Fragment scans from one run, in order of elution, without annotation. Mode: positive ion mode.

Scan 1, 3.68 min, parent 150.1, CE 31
104.1[4%]
107.1[71%]
108.0[3%]
117.2[3%]
121.0[22%]
122.1[23%]
123.2[79%]
130.1[19%]
131.1[83%]
132.1[100%]
133.1[31%]
148.1[3%]
150.1[16%]

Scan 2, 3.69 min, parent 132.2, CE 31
86.1[100%]

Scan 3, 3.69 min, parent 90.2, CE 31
58.1[4%]
59.0[3%]
60.4[4%]
61.4[25%]
62.1[55%]
72.0[100%]
73.1[4%]
90.2[2%]

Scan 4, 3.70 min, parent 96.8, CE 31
55.2[76%]
67.1[11%]
68.1[5%]
69.1[88%]
79.1[100%]
97.1[9%]

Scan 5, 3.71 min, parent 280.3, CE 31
205.0[2%]
207.2[6%]
219.2[5%]
234.2[100%]
235.2[16%]
236.2[7%]

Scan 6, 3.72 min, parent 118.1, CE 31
72.1[100%]

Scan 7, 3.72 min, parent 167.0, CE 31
95.2[2%]
105.0[2%]
107.2[7%]
109.1[3%]
120.1[74%]
121.1[18%]
123.1[12%]
125.2[5%]
135.0[100%]
138.0[13%]
139.1[13%]
148.1[6%]
149.1[62%]
150.1[71%]
152.8[4%]

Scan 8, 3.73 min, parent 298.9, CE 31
150.1[100%]

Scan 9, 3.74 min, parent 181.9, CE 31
133.1[46%]
134.1[100%]
135.1[40%]
136.1[4%]
149.0[2%]
150.1[3%]
161.0[2%]
162.0[3%]
163.1[3%]

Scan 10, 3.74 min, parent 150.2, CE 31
121.3[4%]
122.2[18%]
123.1[6%]
130.1[22%]
131.1[89%]
132.1[100%]
133.2[15%]
150.2[21%]

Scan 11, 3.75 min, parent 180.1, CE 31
59.1[3%]
119.2[7%]
121.1[12%]
132.0[8%]
133.1[56%]
134.1[75%]
135.2[18%]
151.2[3%]
161.1[66%]
162.2[18%]
163.1[100%]

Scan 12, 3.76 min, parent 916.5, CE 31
416.2[6%]
534.3[6%]
543.3[5%]
544.1[8%]
551.1[5%]
561.2[5%]
562.2[10%]
579.2[15%]
632.9[5%]
642.0[7%]
672.4[4%]
673.3[7%]
689.4[23%]
690.2[26%]
691.2[5%]
698.6[19%]
707.2[54%]
708.3[13%]
717.6[5%]
723.6[8%]
743.4[34%]
744.1[21%]
767.5[5%]
783.6[5%]
800.2[100%]
801.2[6%]
827.4[6%]
835.1[22%]
836.9[6%]
842.5[16%]
843.3[23%]
848.7[54%]
849.5[26%]
850.1[15%]
885.3[23%]
904.4[6%]

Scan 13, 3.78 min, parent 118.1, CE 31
72.1[100%]

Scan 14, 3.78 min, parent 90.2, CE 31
58.2[4%]
60.6[6%]
61.2[17%]
62.0[53%]
72.1[100%]
73.2[7%]

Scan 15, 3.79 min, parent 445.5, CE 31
207.6[2%]
221.2[2%]
229.5[4%]
251.7[8%]
273.4[6%]
295.6[8%]
317.6[3%]
392.7[3%]
414.9[3%]
428.3[100%]
436.7[68%]

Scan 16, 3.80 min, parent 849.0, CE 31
335.2[17%]
416.2[15%]
516.2[12%]
527.4[10%]
543.2[13%]
544.2[15%]
551.2[13%]
561.2[19%]
562.2[38%]
579.2[61%]
580.1[15%]
633.1[72%]
634.1[21%]
642.1[92%]
643.0[16%]
650.2[10%]
672.2[22%]
673.3[13%]
689.2[43%]
690.2[64%]
691.2[28%]
698.5[99%]
699.2[81%]
707.2[100%]
708.3[35%]
748.1[38%]
761.8[9%]
767.0[36%]
767.7[74%]
783.6[21%]
793.4[15%]
827.2[14%]
827.8[10%]
831.4[18%]
836.9[52%]
837.7[17%]

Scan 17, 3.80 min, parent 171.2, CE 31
72.1[12%]
89.1[100%]

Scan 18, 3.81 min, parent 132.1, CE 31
86.1[100%]

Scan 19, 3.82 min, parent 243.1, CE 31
172.1[100%]
173.1[10%]
198.1[76%]
199.1[11%]
200.1[84%]
201.1[9%]
216.2[15%]
217.1[2%]
226.0[28%]
227.0[4%]
243.1[15%]

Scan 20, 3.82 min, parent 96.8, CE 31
55.1[38%]
67.7[8%]
69.1[46%]
79.1[100%]
97.1[7%]

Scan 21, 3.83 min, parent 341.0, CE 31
171.1[100%]
310.2[4%]

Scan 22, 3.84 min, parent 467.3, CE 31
177.2[2%]
207.6[2%]
221.1[3%]
229.7[8%]
243.1[2%]
251.6[9%]
265.1[3%]
273.6[10%]
295.4[7%]
317.6[5%]
405.4[3%]
414.8[6%]
436.8[5%]
450.3[100%]
458.7[28%]

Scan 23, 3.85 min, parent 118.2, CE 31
72.1[100%]

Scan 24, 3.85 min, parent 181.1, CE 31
132.2[3%]
133.1[60%]
134.1[100%]
135.1[23%]
149.0[31%]
160.9[2%]
162.0[4%]
163.1[6%]

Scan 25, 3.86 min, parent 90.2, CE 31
58.0[3%]
58.9[4%]
61.4[27%]
62.1[49%]
72.1[100%]
73.2[9%]

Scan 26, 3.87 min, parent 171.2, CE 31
72.1[11%]
89.1[100%]
125.1[5%]
135.1[2%]
152.1[7%]
153.1[8%]

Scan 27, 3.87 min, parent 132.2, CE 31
86.1[100%]

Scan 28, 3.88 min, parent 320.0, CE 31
135.2[4%]
141.2[4%]
151.2[3%]
188.1[5%]
244.0[16%]
246.2[2%]
261.3[9%]
262.1[22%]
263.1[3%]
272.1[2%]
273.1[11%]
274.2[2%]
275.1[15%]
276.4[3%]
277.2[6%]
278.3[3%]
279.1[22%]
284.2[3%]
301.2[33%]
302.1[15%]
303.1[100%]
304.2[19%]

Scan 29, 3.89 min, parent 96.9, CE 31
55.2[43%]
67.2[9%]
68.0[3%]
69.2[88%]
79.1[100%]

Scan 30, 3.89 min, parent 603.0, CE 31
212.6[3%]
272.2[9%]
300.2[5%]
301.2[46%]
302.1[100%]
303.2[42%]
304.2[8%]
324.4[2%]
330.2[6%]
331.0[4%]
432.3[3%]
433.5[9%]
434.4[6%]
435.1[3%]
437.6[4%]
458.8[3%]
468.6[4%]
469.2[3%]
480.6[5%]
489.7[3%]
490.5[6%]
525.5[3%]
532.4[3%]
547.3[2%]
556.3[5%]
565.8[4%]
572.2[3%]
574.3[7%]
583.2[5%]
584.3[8%]
585.4[5%]
586.2[3%]
587.4[6%]
589.7[3%]
593.7[4%]
594.3[3%]

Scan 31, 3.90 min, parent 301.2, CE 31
133.1[64%]
134.1[100%]
135.1[3%]
270.2[3%]
271.2[12%]

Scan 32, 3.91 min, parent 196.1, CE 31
149.2[5%]
150.1[100%]
163.3[3%]
164.1[15%]

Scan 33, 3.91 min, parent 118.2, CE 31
72.1[100%]

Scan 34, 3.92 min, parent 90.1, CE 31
57.1[4%]
61.1[19%]
62.0[51%]
72.1[100%]
73.0[3%]
90.2[4%]

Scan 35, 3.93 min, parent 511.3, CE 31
177.0[4%]
199.2[2%]
207.6[3%]
221.0[6%]
229.6[10%]
243.1[4%]
251.6[15%]
265.1[4%]
273.7[19%]
295.7[9%]
309.2[3%]
317.6[5%]
339.4[2%]
449.6[3%]
450.3[2%]
458.9[9%]
480.9[11%]
494.3[100%]
502.7[7%]

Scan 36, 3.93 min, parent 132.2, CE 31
86.2[100%]

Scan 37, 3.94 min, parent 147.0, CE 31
72.1[2%]
85.1[42%]
86.1[74%]
87.2[11%]
88.0[4%]
99.2[2%]
100.1[41%]
101.1[20%]
102.0[14%]
103.0[10%]
104.1[9%]
105.2[10%]
106.1[2%]
110.2[3%]
114.0[7%]
115.0[20%]
116.2[4%]
118.1[40%]
119.1[15%]
128.1[100%]
129.0[72%]
130.1[9%]

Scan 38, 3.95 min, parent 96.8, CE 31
55.1[67%]
56.2[8%]
67.2[13%]
69.1[91%]
79.1[100%]
96.9[8%]

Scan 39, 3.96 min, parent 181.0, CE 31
132.2[4%]
133.1[62%]
134.1[100%]
135.1[20%]
149.0[25%]
160.9[3%]
162.1[5%]
163.1[7%]

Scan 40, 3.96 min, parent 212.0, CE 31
70.2[6%]
100.1[7%]
105.2[6%]
109.2[9%]
119.2[4%]
123.2[5%]
127.2[5%]
135.3[5%]
137.1[6%]
141.1[7%]
147.1[6%]
149.1[57%]
150.1[15%]
151.2[14%]
153.2[6%]
154.2[4%]
155.3[7%]
163.1[9%]
165.2[21%]
166.1[39%]
167.1[12%]
168.1[5%]
169.1[14%]
170.1[5%]
175.3[17%]
176.1[9%]
177.3[17%]
179.0[30%]
180.0[13%]
181.0[10%]
183.2[32%]
184.1[11%]
185.2[8%]
193.1[100%]
194.0[72%]
195.1[47%]

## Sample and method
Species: Rattus norvegicus
Acquired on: Thermo Q Exactive Orbitrap
Study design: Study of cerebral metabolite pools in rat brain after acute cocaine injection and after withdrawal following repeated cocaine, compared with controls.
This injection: material: brain tissue; method: positive mode, reversed phase C18-PFP; chromatography: Reversed phase; ACE Excel 2 C18-PFP (100 x 2.1mm, 2um)
Project: Cocaine administration and withdrawal
